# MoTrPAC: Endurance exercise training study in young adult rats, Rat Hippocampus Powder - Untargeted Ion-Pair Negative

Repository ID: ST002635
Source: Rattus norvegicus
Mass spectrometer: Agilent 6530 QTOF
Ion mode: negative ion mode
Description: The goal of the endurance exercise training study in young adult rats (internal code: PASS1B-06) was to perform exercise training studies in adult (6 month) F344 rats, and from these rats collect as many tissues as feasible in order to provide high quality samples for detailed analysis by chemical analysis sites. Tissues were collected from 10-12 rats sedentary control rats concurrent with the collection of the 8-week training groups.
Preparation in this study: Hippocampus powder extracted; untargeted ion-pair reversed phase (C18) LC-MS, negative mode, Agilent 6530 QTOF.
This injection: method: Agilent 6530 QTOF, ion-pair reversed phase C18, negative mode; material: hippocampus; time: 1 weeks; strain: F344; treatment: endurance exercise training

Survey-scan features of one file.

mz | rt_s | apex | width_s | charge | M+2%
425.338 | 772 | 1.3e3 | 8 | - | -
689.038 | 772 | 1.3e3 | 10 | - | -
657.042 | 772 | 1.1e3 | 15 | - | -
631.029 | 772 | 9.6e2 | 12 | - | -
649.022 | 772 | 9.3e2 | 11 | - | -
681.013 | 773 | 1.2e3 | 17 | - | -
893.047 | 773 | 9.1e2 | 12 | - | -
387.026 | 774 | 1.4e3 | 27 | - | -
691.039 | 774 | 1.1e3 | 21 | - | -
685.026 | 774 | 1.0e3 | 13 | - | -
693.040 | 774 | 9.6e2 | 8 | - | -
597.033 | 774 | 9.3e2 | 9 | - | -
717.026 | 774 | 9.1e2 | 21 | - | -
661.044 | 775 | 1.3e3 | 16 | - | -
875.050 | 775 | 1.1e3 | 7 | - | -
759.044 | 776 | 1.2e3 | 21 | - | -
645.029 | 776 | 1.2e3 | 18 | - | -
715.041 | 776 | 1.1e3 | 11 | - | -
665.041 | 776 | 1.0e3 | 16 | - | -
599.030 | 777 | 1.0e3 | 13 | - | -
795.047 | 777 | 9.3e2 | 9 | - | -
801.044 | 778 | 1.4e3 | 7 | - | -
161.914 | 778 | 1.2e3 | 7 | - | -
725.041 | 778 | 1.2e3 | 5 | - | -
565.034 | 778 | 9.3e2 | 6 | - | -
868.062 | 779 | 1.2e3 | 21 | - | -
767.046 | 779 | 1.1e3 | 8 | - | -
607.034 | 779 | 9.7e2 | 11 | - | -
558.328 | 780 | 1.7e3 | 7 | 1 | -
555.353 | 780 | 1.5e3 | 9 | - | -
428.277 | 780 | 1.1e3 | 9 | - | -
984.999 | 780 | 1.0e3 | 19 | - | -
131.944 | 780 | 9.6e2 | 11 | - | -
745.042 | 780 | 9.4e2 | 14 | - | -
783.076 | 780 | 9.4e2 | 7 | - | -
783.042 | 781 | 1.4e3 | 10 | - | -
909.051 | 781 | 1.2e3 | 8 | - | -
675.023 | 781 | 1.2e3 | 5 | - | -
729.044 | 781 | 1.1e3 | 11 | - | -
653.032 | 781 | 1.1e3 | 21 | - | -
